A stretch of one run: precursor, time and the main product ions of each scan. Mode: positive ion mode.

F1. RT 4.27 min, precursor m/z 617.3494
{"mz": [165.089, 177.090, 195.096, 207.099, 239.128, 241.145, 271.152, 283.152, 355.009, 359.201, 360.192, 553.292, 585.320, 586.314],
 "height": [282, 396, 999, 632, 367, 260, 398, 765, 214, 435, 262, 293, 695, 238]}

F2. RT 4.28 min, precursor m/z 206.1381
{"mz": [111.129, 121.015, 166.958, 171.120, 206.136],
 "height": [167, 179, 186, 152, 999]}

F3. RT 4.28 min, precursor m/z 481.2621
{"mz": [177.085, 207.099, 238.057, 253.128, 262.266, 267.122, 283.152, 284.163, 311.232, 359.208, 359.240, 404.022, 423.046, 461.939],
 "height": [999, 900, 217, 194, 310, 242, 936, 265, 265, 381, 204, 217, 189, 194]}

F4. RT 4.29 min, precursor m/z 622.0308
{"mz": [246.980, 254.937, 290.924, 291.937, 292.928, 313.211, 391.971, 475.997, 477.988, 524.938, 541.023, 547.097, 558.016, 622.031],
 "height": [45, 54, 104, 50, 53, 48, 44, 87, 61, 51, 50, 61, 44, 999]}

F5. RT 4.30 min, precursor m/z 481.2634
{"mz": [165.086, 177.087, 207.102, 210.956, 253.142, 254.146, 283.154, 291.227, 326.268, 329.206, 359.201, 360.206, 438.234, 481.261],
 "height": [213, 738, 646, 347, 299, 207, 999, 204, 239, 592, 827, 620, 235, 235]}

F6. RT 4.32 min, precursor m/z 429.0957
{"mz": [131.057, 167.014, 184.042, 202.031, 215.026, 224.990, 242.245, 244.063, 368.089, 372.229, 386.299, 401.189, 418.479, 429.097],
 "height": [136, 189, 51, 53, 45, 46, 59, 132, 50, 62, 69, 45, 66, 999]}

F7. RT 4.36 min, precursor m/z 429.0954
{"mz": [131.058, 139.021, 167.015, 187.020, 211.060, 244.058, 285.079, 295.863, 355.231, 367.079, 367.992, 368.074, 409.091, 429.096],
 "height": [35, 33, 272, 79, 33, 101, 34, 39, 40, 105, 39, 40, 73, 999]}

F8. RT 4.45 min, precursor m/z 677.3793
{"mz": [163.074, 207.096, 207.120, 209.094, 223.127, 269.143, 283.150, 315.185, 432.205, 545.885, 627.347, 659.380, 660.986, 661.366],
 "height": [374, 999, 260, 192, 360, 257, 498, 303, 244, 217, 263, 273, 198, 200]}

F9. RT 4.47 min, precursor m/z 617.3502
{"mz": [177.090, 195.099, 223.129, 236.158, 253.147, 283.150, 288.980, 313.159, 509.275, 510.272, 530.065, 550.047, 565.964, 585.357],
 "height": [464, 540, 279, 266, 248, 999, 253, 626, 602, 295, 258, 300, 248, 287]}

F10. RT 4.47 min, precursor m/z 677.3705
{"mz": [163.061, 177.090, 207.098, 289.162, 345.191, 373.015, 476.235, 509.268, 597.337, 601.084, 613.317, 621.031, 621.161, 645.330],
 "height": [135, 162, 999, 141, 147, 141, 130, 124, 208, 179, 254, 124, 135, 177]}

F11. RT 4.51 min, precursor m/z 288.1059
{"mz": [104.063, 107.046, 150.070, 167.016, 183.175, 213.140, 229.162, 231.108, 246.131, 266.907, 268.101, 269.107, 286.102, 288.106],
 "height": [94, 90, 122, 465, 106, 101, 106, 86, 105, 106, 216, 86, 123, 999]}

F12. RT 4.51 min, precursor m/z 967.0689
{"mz": [411.951, 441.981, 454.951, 543.976, 565.967, 677.962, 693.591, 783.594, 789.991, 791.994, 872.113, 922.006, 923.022, 923.992],
 "height": [36, 38, 43, 38, 36, 51, 44, 52, 111, 36, 47, 999, 247, 56]}

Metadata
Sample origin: Homo sapiens
Instrument: maXis
Study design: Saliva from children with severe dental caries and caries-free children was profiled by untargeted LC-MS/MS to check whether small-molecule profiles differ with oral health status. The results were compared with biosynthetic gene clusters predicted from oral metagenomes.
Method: C18 reverse phase, ESI positive, maXis
Material: saliva
Dentition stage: Mixed
Extract: methanol-water (4:1)
Clinical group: healthy, caries free
Study: Children Saliva
MassIVE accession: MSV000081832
